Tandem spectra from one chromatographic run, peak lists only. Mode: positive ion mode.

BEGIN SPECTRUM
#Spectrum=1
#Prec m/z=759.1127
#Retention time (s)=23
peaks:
mz = 121.0655 intensity = 36 / mz = 122.0688 intensity = 4 / mz = 138.0915 intensity = 15 / mz = 540.0070 intensity = 3 / mz = 622.0284 intensity = 100 / mz = 623.0328 intensity = 15
mz = 624.0321 intensity = 2
END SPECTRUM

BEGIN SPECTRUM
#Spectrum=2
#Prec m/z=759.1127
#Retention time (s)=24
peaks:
mz = 121.0653 intensity = 35 / mz = 122.0693 intensity = 4 / mz = 138.0924 intensity = 14 / mz = 622.0292 intensity = 100 / mz = 623.0316 intensity = 14
END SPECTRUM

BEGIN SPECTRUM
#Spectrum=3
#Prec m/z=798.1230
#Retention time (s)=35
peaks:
mz = 118.0663 intensity = 5 / mz = 132.0812 intensity = 9 / mz = 159.0926 intensity = 21 / mz = 160.0766 intensity = 100 / mz = 161.0787 intensity = 23 / mz = 177.1021 intensity = 95
mz = 178.1047 intensity = 18 / mz = 210.0515 intensity = 6 / mz = 622.0261 intensity = 12
END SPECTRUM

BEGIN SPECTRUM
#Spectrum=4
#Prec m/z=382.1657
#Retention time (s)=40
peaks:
mz = 84.9606 intensity = 8 / mz = 138.0232 intensity = 6 / mz = 156.0330 intensity = 9 / mz = 174.0444 intensity = 6 / mz = 184.0286 intensity = 97 / mz = 185.0325 intensity = 5
mz = 202.0394 intensity = 100 / mz = 203.0426 intensity = 7 / mz = 220.0497 intensity = 35 / mz = 221.0530 intensity = 3 / mz = 283.0970 intensity = 17 / mz = 301.1080 intensity = 4
END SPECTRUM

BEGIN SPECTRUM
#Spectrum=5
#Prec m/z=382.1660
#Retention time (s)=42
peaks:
mz = 84.9596 intensity = 8 / mz = 138.0228 intensity = 7 / mz = 156.0345 intensity = 13 / mz = 174.0439 intensity = 14 / mz = 184.0291 intensity = 100 / mz = 185.0318 intensity = 6
mz = 192.0551 intensity = 5 / mz = 202.0396 intensity = 95 / mz = 203.0410 intensity = 10 / mz = 220.0502 intensity = 45 / mz = 221.0526 intensity = 3 / mz = 255.1033 intensity = 2
mz = 283.0974 intensity = 12 / mz = 284.0987 intensity = 3 / mz = 301.1092 intensity = 4
END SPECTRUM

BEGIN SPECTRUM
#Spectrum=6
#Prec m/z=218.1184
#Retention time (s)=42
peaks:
mz = 84.9609 intensity = 14 / mz = 86.0978 intensity = 18 / mz = 100.0782 intensity = 11 / mz = 119.0503 intensity = 7 / mz = 122.0576 intensity = 100 / mz = 128.0529 intensity = 9
mz = 130.0687 intensity = 10 / mz = 137.0616 intensity = 35 / mz = 138.0265 intensity = 17 / mz = 140.0675 intensity = 7 / mz = 146.0647 intensity = 18 / mz = 148.0568 intensity = 5
mz = 156.0117 intensity = 16 / mz = 156.0313 intensity = 11 / mz = 160.0531 intensity = 7 / mz = 172.0018 intensity = 12
END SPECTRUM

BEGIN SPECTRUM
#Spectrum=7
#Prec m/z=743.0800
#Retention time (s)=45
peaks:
mz = 122.0583 intensity = 21 / mz = 622.0286 intensity = 4 / mz = 644.0096 intensity = 100 / mz = 645.0128 intensity = 26
END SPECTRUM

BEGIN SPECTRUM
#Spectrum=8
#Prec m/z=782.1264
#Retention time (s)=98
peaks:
mz = 144.0815 intensity = 100 / mz = 145.0842 intensity = 12 / mz = 161.1089 intensity = 18 / mz = 162.1109 intensity = 13 / mz = 622.0270 intensity = 26 / mz = 623.0341 intensity = 3
END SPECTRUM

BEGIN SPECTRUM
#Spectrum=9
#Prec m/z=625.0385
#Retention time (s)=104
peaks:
mz = 393.9711 intensity = 2 / mz = 475.9939 intensity = 2 / mz = 477.9904 intensity = 4 / mz = 540.0073 intensity = 11 / mz = 558.0175 intensity = 4 / mz = 622.0288 intensity = 100
mz = 623.0318 intensity = 18
END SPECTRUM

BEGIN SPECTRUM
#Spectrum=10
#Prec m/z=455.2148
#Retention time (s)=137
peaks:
mz = 116.0713 intensity = 17 / mz = 140.0685 intensity = 4 / mz = 157.0978 intensity = 5 / mz = 179.0849 intensity = 4 / mz = 195.0782 intensity = 52 / mz = 196.0784 intensity = 11
mz = 223.0713 intensity = 100 / mz = 224.0750 intensity = 9 / mz = 232.1426 intensity = 3 / mz = 294.1467 intensity = 7 / mz = 322.1329 intensity = 6
END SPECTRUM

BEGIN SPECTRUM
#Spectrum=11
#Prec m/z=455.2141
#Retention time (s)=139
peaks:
mz = 116.0702 intensity = 10 / mz = 122.0613 intensity = 3 / mz = 161.0706 intensity = 4 / mz = 166.0490 intensity = 3 / mz = 179.0818 intensity = 3 / mz = 195.0483 intensity = 2
mz = 195.0771 intensity = 55 / mz = 196.0829 intensity = 5 / mz = 213.0856 intensity = 3 / mz = 223.0719 intensity = 100 / mz = 224.0748 intensity = 8 / mz = 232.1445 intensity = 2
mz = 260.1389 intensity = 2 / mz = 294.1468 intensity = 8 / mz = 322.1386 intensity = 4
END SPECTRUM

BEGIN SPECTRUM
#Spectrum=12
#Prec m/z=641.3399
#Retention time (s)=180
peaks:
mz = 72.0826 intensity = 18 / mz = 127.0867 intensity = 13 / mz = 136.0770 intensity = 13 / mz = 157.0978 intensity = 10 / mz = 197.1294 intensity = 12 / mz = 206.1181 intensity = 30
mz = 216.1035 intensity = 13 / mz = 217.1564 intensity = 22 / mz = 233.1321 intensity = 12 / mz = 234.1135 intensity = 28 / mz = 235.1459 intensity = 39 / mz = 236.1469 intensity = 9
mz = 244.0989 intensity = 19 / mz = 261.1242 intensity = 100 / mz = 262.1300 intensity = 11 / mz = 360.1908 intensity = 21 / mz = 361.1945 intensity = 8 / mz = 477.2717 intensity = 17
END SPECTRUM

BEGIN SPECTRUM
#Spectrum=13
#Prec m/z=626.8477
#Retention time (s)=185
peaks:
mz = 86.0984 intensity = 10 / mz = 133.0609 intensity = 5 / mz = 173.0934 intensity = 6 / mz = 185.0915 intensity = 8 / mz = 185.1667 intensity = 8 / mz = 201.1216 intensity = 6
mz = 213.0864 intensity = 9 / mz = 213.1617 intensity = 8 / mz = 230.1155 intensity = 44 / mz = 283.1812 intensity = 7 / mz = 296.1937 intensity = 6 / mz = 317.1473 intensity = 16
mz = 541.0087 intensity = 6 / mz = 542.0095 intensity = 9 / mz = 622.0362 intensity = 9 / mz = 623.0297 intensity = 36 / mz = 624.0339 intensity = 100 / mz = 625.0397 intensity = 14
END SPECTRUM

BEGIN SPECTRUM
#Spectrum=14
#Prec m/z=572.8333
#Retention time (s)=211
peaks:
mz = 86.0976 intensity = 17 / mz = 116.0730 intensity = 8 / mz = 129.1010 intensity = 8 / mz = 130.0869 intensity = 10 / mz = 142.1219 intensity = 7 / mz = 147.1157 intensity = 12
mz = 169.1356 intensity = 9 / mz = 187.1439 intensity = 100 / mz = 188.1474 intensity = 20 / mz = 215.1387 intensity = 18 / mz = 229.0953 intensity = 6 / mz = 229.1559 intensity = 7
mz = 260.1979 intensity = 9 / mz = 327.0945 intensity = 7 / mz = 344.1188 intensity = 12 / mz = 457.2036 intensity = 6 / mz = 474.3219 intensity = 9 / mz = 541.2265 intensity = 6
END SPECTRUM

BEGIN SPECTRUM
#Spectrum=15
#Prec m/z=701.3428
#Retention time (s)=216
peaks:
mz = 86.0970 intensity = 15 / mz = 104.0538 intensity = 23 / mz = 159.0598 intensity = 23 / mz = 162.0571 intensity = 10 / mz = 189.0685 intensity = 8 / mz = 220.1334 intensity = 28
mz = 225.1613 intensity = 12 / mz = 245.1853 intensity = 19 / mz = 248.1293 intensity = 20 / mz = 267.1178 intensity = 40 / mz = 268.1208 intensity = 7 / mz = 275.1410 intensity = 12
mz = 293.0960 intensity = 100 / mz = 294.0983 intensity = 19 / mz = 295.0919 intensity = 7 / mz = 302.1547 intensity = 10 / mz = 406.1797 intensity = 23 / mz = 644.0077 intensity = 7
END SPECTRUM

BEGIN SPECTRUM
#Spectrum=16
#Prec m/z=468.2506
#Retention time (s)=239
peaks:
mz = 144.0796 intensity = 5 / mz = 150.0557 intensity = 15 / mz = 180.1084 intensity = 4 / mz = 211.1257 intensity = 7 / mz = 271.1407 intensity = 5 / mz = 281.1309 intensity = 8
mz = 283.1462 intensity = 4 / mz = 285.1617 intensity = 28 / mz = 286.1628 intensity = 6 / mz = 301.1656 intensity = 4 / mz = 343.1653 intensity = 24 / mz = 344.1732 intensity = 100
mz = 345.1782 intensity = 29 / mz = 468.2473 intensity = 6
END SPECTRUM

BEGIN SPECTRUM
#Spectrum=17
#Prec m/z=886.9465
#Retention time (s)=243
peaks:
mz = 70.0665 intensity = 9 / mz = 159.0891 intensity = 4 / mz = 199.1092 intensity = 5 / mz = 217.1185 intensity = 100 / mz = 218.1228 intensity = 21 / mz = 277.1543 intensity = 7
mz = 283.1375 intensity = 10 / mz = 318.1463 intensity = 4 / mz = 339.2052 intensity = 5 / mz = 352.1664 intensity = 12 / mz = 378.1990 intensity = 11 / mz = 405.2151 intensity = 5
mz = 525.2712 intensity = 6 / mz = 592.2557 intensity = 4 / mz = 720.3275 intensity = 4 / mz = 730.3518 intensity = 4
END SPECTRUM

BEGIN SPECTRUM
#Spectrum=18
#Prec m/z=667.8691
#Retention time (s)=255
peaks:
mz = 70.0660 intensity = 10 / mz = 169.1338 intensity = 8 / mz = 183.1436 intensity = 8 / mz = 197.1263 intensity = 11 / mz = 211.1454 intensity = 12 / mz = 229.1553 intensity = 100
mz = 230.1563 intensity = 21 / mz = 269.1198 intensity = 4 / mz = 308.1962 intensity = 5 / mz = 337.1033 intensity = 6 / mz = 343.1541 intensity = 5 / mz = 425.2839 intensity = 7
mz = 489.9413 intensity = 4 / mz = 549.3271 intensity = 5 / mz = 601.2753 intensity = 5 / mz = 622.0316 intensity = 30 / mz = 623.0377 intensity = 5 / mz = 636.4159 intensity = 6
END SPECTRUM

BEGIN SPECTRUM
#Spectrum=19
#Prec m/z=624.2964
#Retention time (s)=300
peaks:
mz = 393.9712 intensity = 2 / mz = 455.9890 intensity = 2 / mz = 477.9899 intensity = 4 / mz = 540.0067 intensity = 10 / mz = 558.0180 intensity = 3 / mz = 622.0290 intensity = 100
END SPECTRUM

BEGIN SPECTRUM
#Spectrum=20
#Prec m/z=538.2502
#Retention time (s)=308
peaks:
mz = 466.2559 intensity = 5 / mz = 486.2606 intensity = 3 / mz = 502.2246 intensity = 9 / mz = 520.2407 intensity = 16 / mz = 521.2400 intensity = 6 / mz = 538.2506 intensity = 100
END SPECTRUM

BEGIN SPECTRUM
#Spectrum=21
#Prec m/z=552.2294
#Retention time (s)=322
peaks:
mz = 201.1637 intensity = 7 / mz = 395.2245 intensity = 45 / mz = 396.2301 intensity = 9 / mz = 413.2361 intensity = 49 / mz = 414.2367 intensity = 13 / mz = 431.2448 intensity = 15
mz = 432.2499 intensity = 12 / mz = 449.2573 intensity = 4 / mz = 493.1951 intensity = 50 / mz = 494.1986 intensity = 13 / mz = 495.1999 intensity = 6 / mz = 511.2035 intensity = 100
mz = 512.2043 intensity = 27 / mz = 513.1974 intensity = 7 / mz = 529.2137 intensity = 64 / mz = 530.2180 intensity = 13 / mz = 531.2220 intensity = 5 / mz = 547.2253 intensity = 18
END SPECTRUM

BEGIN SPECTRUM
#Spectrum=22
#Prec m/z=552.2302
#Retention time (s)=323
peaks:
mz = 357.2803 intensity = 10 / mz = 395.2250 intensity = 56 / mz = 396.2299 intensity = 14 / mz = 413.2390 intensity = 85 / mz = 414.2427 intensity = 16 / mz = 431.2471 intensity = 31
mz = 432.2536 intensity = 7 / mz = 449.2559 intensity = 10 / mz = 493.1961 intensity = 72 / mz = 494.1976 intensity = 17 / mz = 495.1964 intensity = 7 / mz = 511.2030 intensity = 100
mz = 512.2068 intensity = 31 / mz = 513.2054 intensity = 8 / mz = 529.2126 intensity = 65 / mz = 530.2199 intensity = 21 / mz = 547.2286 intensity = 16 / mz = 548.2230 intensity = 8
END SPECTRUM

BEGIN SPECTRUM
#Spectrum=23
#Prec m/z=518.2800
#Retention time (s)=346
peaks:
mz = 392.2466 intensity = 4 / mz = 395.2297 intensity = 6 / mz = 411.2243 intensity = 15 / mz = 412.2231 intensity = 6 / mz = 413.2378 intensity = 20 / mz = 429.2318 intensity = 72
mz = 430.2401 intensity = 15 / mz = 431.2500 intensity = 26 / mz = 432.2520 intensity = 9 / mz = 447.2426 intensity = 84 / mz = 448.2471 intensity = 30 / mz = 449.2572 intensity = 24
mz = 450.2622 intensity = 6 / mz = 465.2534 intensity = 100 / mz = 466.2578 intensity = 24 / mz = 467.2663 intensity = 18 / mz = 468.2664 intensity = 7 / mz = 493.2464 intensity = 4
END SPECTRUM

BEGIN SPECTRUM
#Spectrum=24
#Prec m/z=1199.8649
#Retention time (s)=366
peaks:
mz = 415.2824 intensity = 100 / mz = 416.2859 intensity = 26 / mz = 417.2889 intensity = 4 / mz = 433.2929 intensity = 14 / mz = 434.2959 intensity = 3 / mz = 807.5732 intensity = 20
mz = 808.5770 intensity = 11 / mz = 809.5809 intensity = 3
END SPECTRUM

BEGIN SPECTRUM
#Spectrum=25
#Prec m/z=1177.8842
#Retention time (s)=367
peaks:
mz = 339.2691 intensity = 6 / mz = 357.2796 intensity = 100 / mz = 358.2829 intensity = 26 / mz = 359.2860 intensity = 3 / mz = 375.2898 intensity = 18 / mz = 376.2933 intensity = 5
mz = 393.3003 intensity = 2 / mz = 767.5817 intensity = 3 / mz = 785.5913 intensity = 14 / mz = 786.5951 intensity = 8 / mz = 787.5988 intensity = 2
END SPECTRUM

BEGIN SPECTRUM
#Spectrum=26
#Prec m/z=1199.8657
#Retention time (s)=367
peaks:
mz = 413.2667 intensity = 12 / mz = 414.2700 intensity = 3 / mz = 415.2825 intensity = 100 / mz = 416.2859 intensity = 26 / mz = 417.2889 intensity = 4 / mz = 433.2931 intensity = 13
mz = 434.2970 intensity = 4 / mz = 807.5737 intensity = 20 / mz = 808.5774 intensity = 11 / mz = 809.5793 intensity = 3
END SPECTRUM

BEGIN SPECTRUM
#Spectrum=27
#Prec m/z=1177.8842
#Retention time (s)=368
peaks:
mz = 339.2693 intensity = 6 / mz = 357.2798 intensity = 100 / mz = 358.2830 intensity = 26 / mz = 359.2866 intensity = 3 / mz = 373.2744 intensity = 3 / mz = 375.2902 intensity = 16
mz = 376.2938 intensity = 4 / mz = 785.5916 intensity = 10 / mz = 786.5956 intensity = 6
END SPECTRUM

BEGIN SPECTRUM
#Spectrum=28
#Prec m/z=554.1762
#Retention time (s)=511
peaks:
mz = 73.0476 intensity = 13 / mz = 199.1333 intensity = 14 / mz = 223.0648 intensity = 68 / mz = 224.0657 intensity = 17 / mz = 225.0428 intensity = 44 / mz = 226.0444 intensity = 13
mz = 266.9991 intensity = 16 / mz = 281.0522 intensity = 22 / mz = 285.0112 intensity = 34 / mz = 299.0627 intensity = 68 / mz = 311.2971 intensity = 14 / mz = 355.0713 intensity = 100
mz = 356.0730 intensity = 28 / mz = 357.0682 intensity = 22 / mz = 371.1013 intensity = 18 / mz = 550.6292 intensity = 37 / mz = 551.6336 intensity = 82 / mz = 552.6400 intensity = 16
END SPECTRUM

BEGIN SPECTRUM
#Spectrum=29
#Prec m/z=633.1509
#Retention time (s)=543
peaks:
mz = 223.0649 intensity = 4 / mz = 224.0656 intensity = 2 / mz = 225.0582 intensity = 3 / mz = 266.9998 intensity = 3 / mz = 283.0426 intensity = 2 / mz = 283.2625 intensity = 3
mz = 286.0099 intensity = 3 / mz = 287.0091 intensity = 3 / mz = 299.0665 intensity = 3 / mz = 300.0639 intensity = 2 / mz = 301.0613 intensity = 3 / mz = 343.0155 intensity = 2
mz = 355.0692 intensity = 5 / mz = 356.0706 intensity = 4 / mz = 357.0691 intensity = 9 / mz = 358.0706 intensity = 2 / mz = 361.0267 intensity = 3 / mz = 633.1492 intensity = 100
END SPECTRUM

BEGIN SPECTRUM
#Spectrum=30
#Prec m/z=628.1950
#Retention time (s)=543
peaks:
mz = 207.0335 intensity = 8 / mz = 223.0645 intensity = 56 / mz = 224.0647 intensity = 13 / mz = 225.0441 intensity = 20 / mz = 266.9993 intensity = 15 / mz = 281.0510 intensity = 18
mz = 285.0113 intensity = 36 / mz = 286.0128 intensity = 9 / mz = 297.0840 intensity = 9 / mz = 299.0622 intensity = 40 / mz = 300.0614 intensity = 15 / mz = 341.0193 intensity = 10
mz = 355.0706 intensity = 100 / mz = 356.0712 intensity = 35 / mz = 357.0681 intensity = 22 / mz = 359.0293 intensity = 18 / mz = 371.1020 intensity = 17 / mz = 429.0901 intensity = 10
END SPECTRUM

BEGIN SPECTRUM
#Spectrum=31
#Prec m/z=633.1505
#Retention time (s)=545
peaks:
mz = 223.0642 intensity = 6 / mz = 224.0656 intensity = 3 / mz = 225.0534 intensity = 3 / mz = 283.0478 intensity = 3 / mz = 283.2654 intensity = 4 / mz = 285.0114 intensity = 3
mz = 287.0119 intensity = 3 / mz = 299.0642 intensity = 3 / mz = 300.0600 intensity = 2 / mz = 301.0623 intensity = 5 / mz = 309.2834 intensity = 2 / mz = 311.3005 intensity = 3
mz = 355.0704 intensity = 5 / mz = 356.0701 intensity = 4 / mz = 357.0677 intensity = 13 / mz = 358.0769 intensity = 3 / mz = 361.0243 intensity = 4 / mz = 633.1500 intensity = 100
END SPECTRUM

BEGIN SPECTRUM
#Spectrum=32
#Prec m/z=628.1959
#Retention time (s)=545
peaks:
mz = 91.0583 intensity = 11 / mz = 223.0630 intensity = 51 / mz = 224.0662 intensity = 12 / mz = 225.0449 intensity = 23 / mz = 266.9998 intensity = 23 / mz = 281.0521 intensity = 20
mz = 285.0098 intensity = 40 / mz = 299.0616 intensity = 34 / mz = 300.0580 intensity = 11 / mz = 301.0612 intensity = 11 / mz = 355.0703 intensity = 100 / mz = 356.0728 intensity = 33
mz = 357.0645 intensity = 18 / mz = 359.0269 intensity = 23 / mz = 360.0264 intensity = 11 / mz = 371.1025 intensity = 22 / mz = 372.1022 intensity = 10 / mz = 429.0898 intensity = 10
END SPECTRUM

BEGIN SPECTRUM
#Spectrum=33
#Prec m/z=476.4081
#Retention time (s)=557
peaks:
mz = 184.8863 intensity = 6 / mz = 249.0705 intensity = 9 / mz = 305.1313 intensity = 21 / mz = 306.1342 intensity = 5 / mz = 361.1935 intensity = 22 / mz = 362.1974 intensity = 10
mz = 418.2569 intensity = 5 / mz = 473.3439 intensity = 14 / mz = 474.3435 intensity = 5 / mz = 476.4056 intensity = 100
END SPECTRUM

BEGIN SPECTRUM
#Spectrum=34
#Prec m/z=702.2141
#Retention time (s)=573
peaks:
mz = 223.0652 intensity = 47 / mz = 224.0664 intensity = 11 / mz = 225.0440 intensity = 15 / mz = 281.0521 intensity = 20 / mz = 285.0103 intensity = 30 / mz = 297.0832 intensity = 10
mz = 299.0625 intensity = 41 / mz = 300.0649 intensity = 11 / mz = 341.0186 intensity = 18 / mz = 342.0206 intensity = 12 / mz = 355.0700 intensity = 100 / mz = 356.0717 intensity = 42
mz = 357.0697 intensity = 22 / mz = 359.0300 intensity = 37 / mz = 360.0278 intensity = 14 / mz = 371.1011 intensity = 24 / mz = 372.1019 intensity = 10 / mz = 429.0889 intensity = 22
END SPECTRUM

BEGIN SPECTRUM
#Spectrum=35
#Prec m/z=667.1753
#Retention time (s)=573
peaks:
mz = 149.0462 intensity = 29 / mz = 167.0574 intensity = 16 / mz = 221.0831 intensity = 35 / mz = 225.0436 intensity = 28 / mz = 239.0976 intensity = 25 / mz = 285.0113 intensity = 28
mz = 299.0618 intensity = 21 / mz = 311.2953 intensity = 100 / mz = 312.2977 intensity = 38 / mz = 341.0186 intensity = 63 / mz = 342.0183 intensity = 26 / mz = 343.0155 intensity = 19
mz = 355.0692 intensity = 37 / mz = 359.0272 intensity = 96 / mz = 360.0285 intensity = 40 / mz = 361.0292 intensity = 26 / mz = 429.0872 intensity = 35 / mz = 430.0902 intensity = 28
END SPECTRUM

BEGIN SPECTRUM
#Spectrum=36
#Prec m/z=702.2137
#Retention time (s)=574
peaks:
mz = 167.0555 intensity = 11 / mz = 223.0639 intensity = 51 / mz = 225.0460 intensity = 18 / mz = 266.9987 intensity = 14 / mz = 281.0519 intensity = 17 / mz = 285.0112 intensity = 23
mz = 299.0625 intensity = 41 / mz = 301.0600 intensity = 11 / mz = 341.0184 intensity = 17 / mz = 355.0710 intensity = 100 / mz = 356.0711 intensity = 28 / mz = 357.0708 intensity = 18
mz = 359.0295 intensity = 33 / mz = 360.0279 intensity = 18 / mz = 361.0241 intensity = 17 / mz = 371.1031 intensity = 20 / mz = 429.0892 intensity = 23 / mz = 445.1233 intensity = 10
END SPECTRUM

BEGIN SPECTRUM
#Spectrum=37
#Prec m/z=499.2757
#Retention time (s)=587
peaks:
mz = 162.9112 intensity = 11 / mz = 184.8882 intensity = 5 / mz = 285.8148 intensity = 7 / mz = 466.3356 intensity = 6 / mz = 497.3878 intensity = 11 / mz = 499.2760 intensity = 100
END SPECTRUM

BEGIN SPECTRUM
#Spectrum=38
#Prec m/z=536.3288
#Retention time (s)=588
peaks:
mz = 253.0434 intensity = 52 / mz = 254.0462 intensity = 10 / mz = 281.2941 intensity = 15 / mz = 282.2796 intensity = 76 / mz = 283.2807 intensity = 11 / mz = 299.3051 intensity = 12
mz = 309.1060 intensity = 72 / mz = 310.1093 intensity = 17 / mz = 327.1173 intensity = 8 / mz = 355.0685 intensity = 5 / mz = 365.1672 intensity = 100 / mz = 366.1745 intensity = 24
mz = 381.8042 intensity = 6 / mz = 383.1734 intensity = 6 / mz = 421.2300 intensity = 19 / mz = 477.2939 intensity = 6 / mz = 499.2746 intensity = 23 / mz = 500.2872 intensity = 4
END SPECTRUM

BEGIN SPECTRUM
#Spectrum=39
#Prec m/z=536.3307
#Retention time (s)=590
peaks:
mz = 148.1241 intensity = 5 / mz = 184.8841 intensity = 7 / mz = 253.0409 intensity = 38 / mz = 254.0453 intensity = 7 / mz = 281.2935 intensity = 12 / mz = 282.2795 intensity = 100
mz = 283.2830 intensity = 15 / mz = 299.3047 intensity = 19 / mz = 300.3103 intensity = 9 / mz = 309.1055 intensity = 43 / mz = 310.1134 intensity = 9 / mz = 363.7908 intensity = 6
mz = 365.1675 intensity = 39 / mz = 366.1699 intensity = 12 / mz = 381.7979 intensity = 5 / mz = 426.7988 intensity = 5 / mz = 453.7820 intensity = 9 / mz = 499.2669 intensity = 10
END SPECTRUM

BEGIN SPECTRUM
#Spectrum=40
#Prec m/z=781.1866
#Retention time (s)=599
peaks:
mz = 223.0645 intensity = 5 / mz = 225.0594 intensity = 3 / mz = 281.0520 intensity = 2 / mz = 299.0609 intensity = 5 / mz = 300.0631 intensity = 5 / mz = 301.0609 intensity = 3
mz = 355.0700 intensity = 11 / mz = 356.0714 intensity = 7 / mz = 357.0678 intensity = 11 / mz = 358.0690 intensity = 3 / mz = 359.0278 intensity = 5 / mz = 361.0294 intensity = 3
mz = 371.1029 intensity = 5 / mz = 373.0994 intensity = 3 / mz = 429.0872 intensity = 4 / mz = 430.0884 intensity = 3 / mz = 431.0909 intensity = 3 / mz = 781.1875 intensity = 100
END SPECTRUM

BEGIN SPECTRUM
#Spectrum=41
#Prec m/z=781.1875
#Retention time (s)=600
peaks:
mz = 223.0654 intensity = 6 / mz = 224.0654 intensity = 3 / mz = 281.0512 intensity = 3 / mz = 285.0107 intensity = 3 / mz = 299.0640 intensity = 6 / mz = 300.0634 intensity = 4
mz = 355.0710 intensity = 11 / mz = 356.0721 intensity = 9 / mz = 357.0685 intensity = 13 / mz = 358.0672 intensity = 5 / mz = 359.0294 intensity = 3 / mz = 360.0292 intensity = 4
mz = 361.0285 intensity = 4 / mz = 372.1035 intensity = 3 / mz = 373.0993 intensity = 4 / mz = 429.0910 intensity = 2 / mz = 431.0894 intensity = 3 / mz = 781.1880 intensity = 100
END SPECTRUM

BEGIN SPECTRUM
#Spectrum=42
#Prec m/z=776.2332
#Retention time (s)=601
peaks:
mz = 223.0642 intensity = 32 / mz = 224.0667 intensity = 8 / mz = 225.0444 intensity = 11 / mz = 266.9995 intensity = 8 / mz = 281.0530 intensity = 19 / mz = 285.0102 intensity = 16
mz = 297.0836 intensity = 10 / mz = 299.0633 intensity = 36 / mz = 300.0634 intensity = 13 / mz = 341.0195 intensity = 15 / mz = 355.0712 intensity = 100 / mz = 356.0709 intensity = 42
mz = 357.0676 intensity = 24 / mz = 359.0304 intensity = 31 / mz = 371.1003 intensity = 32 / mz = 372.1036 intensity = 10 / mz = 373.0932 intensity = 10 / mz = 429.0903 intensity = 24
END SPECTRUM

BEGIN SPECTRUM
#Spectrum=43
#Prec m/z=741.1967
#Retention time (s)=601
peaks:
mz = 147.0661 intensity = 17 / mz = 149.0455 intensity = 33 / mz = 167.0567 intensity = 28 / mz = 221.0853 intensity = 15 / mz = 225.0450 intensity = 24 / mz = 239.0947 intensity = 21
mz = 281.0514 intensity = 39 / mz = 282.0500 intensity = 14 / mz = 299.0615 intensity = 100 / mz = 300.0629 intensity = 21 / mz = 301.0583 intensity = 15 / mz = 341.0172 intensity = 29
mz = 344.9734 intensity = 11 / mz = 355.0705 intensity = 23 / mz = 359.0289 intensity = 45 / mz = 360.0322 intensity = 17 / mz = 361.0274 intensity = 11 / mz = 415.0377 intensity = 27
END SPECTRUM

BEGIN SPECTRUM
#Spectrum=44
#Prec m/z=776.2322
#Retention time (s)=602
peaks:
mz = 223.0643 intensity = 40 / mz = 225.0433 intensity = 11 / mz = 281.0527 intensity = 21 / mz = 285.0110 intensity = 26 / mz = 297.0810 intensity = 12 / mz = 299.0626 intensity = 34
mz = 300.0633 intensity = 14 / mz = 341.0176 intensity = 17 / mz = 355.0699 intensity = 100 / mz = 356.0688 intensity = 38 / mz = 357.0670 intensity = 20 / mz = 359.0286 intensity = 34
mz = 360.0283 intensity = 10 / mz = 361.0230 intensity = 8 / mz = 371.1025 intensity = 22 / mz = 372.1016 intensity = 11 / mz = 429.0909 intensity = 20 / mz = 430.0906 intensity = 11
END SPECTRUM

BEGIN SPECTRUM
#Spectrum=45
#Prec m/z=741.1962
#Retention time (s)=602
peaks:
mz = 73.0471 intensity = 11 / mz = 147.0665 intensity = 14 / mz = 149.0448 intensity = 30 / mz = 167.0562 intensity = 35 / mz = 221.0839 intensity = 15 / mz = 225.0439 intensity = 14
mz = 239.0952 intensity = 23 / mz = 281.0511 intensity = 53 / mz = 285.0110 intensity = 15 / mz = 299.0638 intensity = 100 / mz = 300.0634 intensity = 18 / mz = 341.0224 intensity = 19
mz = 344.9748 intensity = 11 / mz = 355.0720 intensity = 17 / mz = 359.0273 intensity = 39 / mz = 360.0300 intensity = 17 / mz = 415.0400 intensity = 20 / mz = 416.0392 intensity = 10
END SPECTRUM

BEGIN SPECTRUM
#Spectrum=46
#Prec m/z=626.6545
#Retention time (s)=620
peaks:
mz = 190.9035 intensity = 8 / mz = 223.0638 intensity = 5 / mz = 310.9529 intensity = 3 / mz = 331.9513 intensity = 4 / mz = 393.9673 intensity = 4 / mz = 394.9750 intensity = 6
mz = 456.9903 intensity = 4 / mz = 476.9966 intensity = 5 / mz = 477.9929 intensity = 6 / mz = 478.9909 intensity = 7 / mz = 540.0053 intensity = 6 / mz = 541.0090 intensity = 19
mz = 542.0099 intensity = 5 / mz = 559.0187 intensity = 6 / mz = 622.0204 intensity = 4 / mz = 623.0333 intensity = 100 / mz = 624.0345 intensity = 75 / mz = 625.0399 intensity = 9
END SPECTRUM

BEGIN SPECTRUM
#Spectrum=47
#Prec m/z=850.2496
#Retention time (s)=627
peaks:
mz = 223.0644 intensity = 26 / mz = 281.0513 intensity = 13 / mz = 285.0100 intensity = 14 / mz = 297.0822 intensity = 9 / mz = 299.0627 intensity = 25 / mz = 300.0623 intensity = 9
mz = 341.0192 intensity = 11 / mz = 355.0703 intensity = 100 / mz = 356.0724 intensity = 39 / mz = 357.0687 intensity = 20 / mz = 359.0284 intensity = 25 / mz = 360.0305 intensity = 10
mz = 371.1016 intensity = 41 / mz = 372.1014 intensity = 12 / mz = 373.0955 intensity = 8 / mz = 429.0889 intensity = 20 / mz = 430.0882 intensity = 9 / mz = 445.1196 intensity = 12
END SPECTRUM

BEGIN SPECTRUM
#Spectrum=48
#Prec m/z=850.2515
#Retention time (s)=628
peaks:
mz = 223.0646 intensity = 18 / mz = 267.0001 intensity = 9 / mz = 281.0537 intensity = 15 / mz = 285.0110 intensity = 13 / mz = 297.0827 intensity = 8 / mz = 299.0636 intensity = 36
mz = 341.0182 intensity = 16 / mz = 355.0704 intensity = 100 / mz = 356.0714 intensity = 32 / mz = 357.0676 intensity = 19 / mz = 359.0287 intensity = 30 / mz = 360.0293 intensity = 8
mz = 371.1010 intensity = 31 / mz = 372.1008 intensity = 12 / mz = 373.0951 intensity = 9 / mz = 429.0885 intensity = 27 / mz = 430.0897 intensity = 10 / mz = 445.1236 intensity = 10
END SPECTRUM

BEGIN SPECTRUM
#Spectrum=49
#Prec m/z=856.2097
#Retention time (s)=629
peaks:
mz = 223.0655 intensity = 6 / mz = 299.0608 intensity = 11 / mz = 300.0647 intensity = 9 / mz = 301.0638 intensity = 7 / mz = 342.0164 intensity = 8 / mz = 355.0685 intensity = 26
mz = 356.0688 intensity = 21 / mz = 357.0693 intensity = 28 / mz = 358.0679 intensity = 14 / mz = 359.0253 intensity = 8 / mz = 360.0345 intensity = 7 / mz = 361.0216 intensity = 7
mz = 371.1043 intensity = 10 / mz = 372.1020 intensity = 7 / mz = 373.0999 intensity = 12 / mz = 430.0865 intensity = 7 / mz = 431.0818 intensity = 10 / mz = 856.2083 intensity = 100
END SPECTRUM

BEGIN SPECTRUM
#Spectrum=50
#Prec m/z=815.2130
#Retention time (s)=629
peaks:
mz = 149.0448 intensity = 27 / mz = 167.0564 intensity = 15 / mz = 221.0845 intensity = 30 / mz = 225.0446 intensity = 22 / mz = 239.0958 intensity = 37 / mz = 240.0962 intensity = 14
mz = 281.0516 intensity = 20 / mz = 285.0073 intensity = 17 / mz = 299.0621 intensity = 53 / mz = 300.0638 intensity = 14 / mz = 341.0174 intensity = 16 / mz = 344.9754 intensity = 12
mz = 355.0720 intensity = 100 / mz = 356.0717 intensity = 37 / mz = 357.0666 intensity = 18 / mz = 359.0264 intensity = 30 / mz = 360.0286 intensity = 13 / mz = 415.0387 intensity = 26
END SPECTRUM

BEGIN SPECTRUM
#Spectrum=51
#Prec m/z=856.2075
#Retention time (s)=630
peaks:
mz = 223.0651 intensity = 22 / mz = 224.0618 intensity = 14 / mz = 286.0110 intensity = 9 / mz = 299.0623 intensity = 21 / mz = 355.0705 intensity = 37 / mz = 356.0705 intensity = 22
mz = 357.0680 intensity = 38 / mz = 358.0677 intensity = 18 / mz = 359.0238 intensity = 15 / mz = 360.0264 intensity = 14 / mz = 361.0194 intensity = 8 / mz = 362.0316 intensity = 12
mz = 371.1067 intensity = 8 / mz = 374.0965 intensity = 11 / mz = 429.0847 intensity = 10 / mz = 431.0889 intensity = 10 / mz = 447.1239 intensity = 8 / mz = 856.2078 intensity = 100
END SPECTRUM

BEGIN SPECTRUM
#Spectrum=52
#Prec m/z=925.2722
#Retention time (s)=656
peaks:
mz = 223.0642 intensity = 16 / mz = 281.0528 intensity = 16 / mz = 285.0106 intensity = 14 / mz = 299.0632 intensity = 32 / mz = 341.0177 intensity = 10 / mz = 355.0711 intensity = 100
mz = 356.0714 intensity = 36 / mz = 357.0691 intensity = 24 / mz = 359.0293 intensity = 28 / mz = 360.0304 intensity = 13 / mz = 371.1014 intensity = 38 / mz = 372.1011 intensity = 15
mz = 373.0978 intensity = 10 / mz = 429.0875 intensity = 33 / mz = 430.0916 intensity = 15 / mz = 431.0897 intensity = 9 / mz = 445.1207 intensity = 18 / mz = 922.0057 intensity = 9
END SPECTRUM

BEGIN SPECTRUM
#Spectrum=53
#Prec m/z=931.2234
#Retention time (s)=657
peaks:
mz = 223.0674 intensity = 10 / mz = 225.0463 intensity = 9 / mz = 285.0119 intensity = 9 / mz = 300.0649 intensity = 9 / mz = 355.0705 intensity = 26 / mz = 356.0733 intensity = 37
mz = 357.0669 intensity = 27 / mz = 358.0663 intensity = 30 / mz = 359.0278 intensity = 10 / mz = 361.0263 intensity = 11 / mz = 371.0999 intensity = 13 / mz = 372.1033 intensity = 11
mz = 373.0976 intensity = 11 / mz = 374.1030 intensity = 12 / mz = 431.0904 intensity = 14 / mz = 432.0795 intensity = 8 / mz = 929.2228 intensity = 100 / mz = 931.2247 intensity = 65
END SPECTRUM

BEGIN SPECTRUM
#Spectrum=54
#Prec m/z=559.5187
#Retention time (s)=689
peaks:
mz = 80.9505 intensity = 2 / mz = 559.5164 intensity = 100
END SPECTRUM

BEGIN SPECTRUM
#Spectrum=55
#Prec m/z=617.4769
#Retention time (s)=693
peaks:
mz = 186.9619 intensity = 3 / mz = 289.9406 intensity = 3 / mz = 331.9561 intensity = 3 / mz = 351.9642 intensity = 5 / mz = 393.9687 intensity = 3 / mz = 415.9708 intensity = 6
mz = 455.9860 intensity = 6 / mz = 475.9926 intensity = 5 / mz = 477.9878 intensity = 9 / mz = 540.0092 intensity = 39 / mz = 541.0065 intensity = 3 / mz = 558.0168 intensity = 7
mz = 559.5174 intensity = 100 / mz = 560.5228 intensity = 46 / mz = 561.1290 intensity = 2 / mz = 561.5286 intensity = 9 / mz = 615.5853 intensity = 14 / mz = 617.4743 intensity = 4
END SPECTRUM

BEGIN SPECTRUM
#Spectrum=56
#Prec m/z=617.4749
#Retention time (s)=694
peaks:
mz = 269.9394 intensity = 3 / mz = 351.9592 intensity = 3 / mz = 393.9675 intensity = 3 / mz = 413.9847 intensity = 6 / mz = 415.9709 intensity = 3 / mz = 455.9861 intensity = 4
mz = 475.9927 intensity = 6 / mz = 477.9922 intensity = 11 / mz = 540.0054 intensity = 23 / mz = 558.0216 intensity = 4 / mz = 559.5182 intensity = 100 / mz = 560.5208 intensity = 39
mz = 561.5206 intensity = 7 / mz = 615.5789 intensity = 9
END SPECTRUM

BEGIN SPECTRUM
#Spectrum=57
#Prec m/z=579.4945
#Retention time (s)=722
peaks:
mz = 216.9185 intensity = 4 / mz = 577.3925 intensity = 5 / mz = 579.4957 intensity = 100
END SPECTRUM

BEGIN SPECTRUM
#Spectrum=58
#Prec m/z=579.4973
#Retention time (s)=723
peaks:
mz = 64.9790 intensity = 6 / mz = 82.9466 intensity = 5 / mz = 107.9668 intensity = 5 / mz = 216.9254 intensity = 5 / mz = 283.2660 intensity = 6 / mz = 295.0835 intensity = 5
mz = 577.3997 intensity = 15 / mz = 579.4987 intensity = 100
END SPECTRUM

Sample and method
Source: Acinonyx jubatus
Mass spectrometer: maXis
Sample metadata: treatment: diet transition phase 1; method: C18 UHPLC, maXis Q-TOF, positive mode; extract: 50% methanol; material: feces
Data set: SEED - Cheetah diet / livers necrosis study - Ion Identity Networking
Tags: cheetah, liver, diet, food, fecal
Accession: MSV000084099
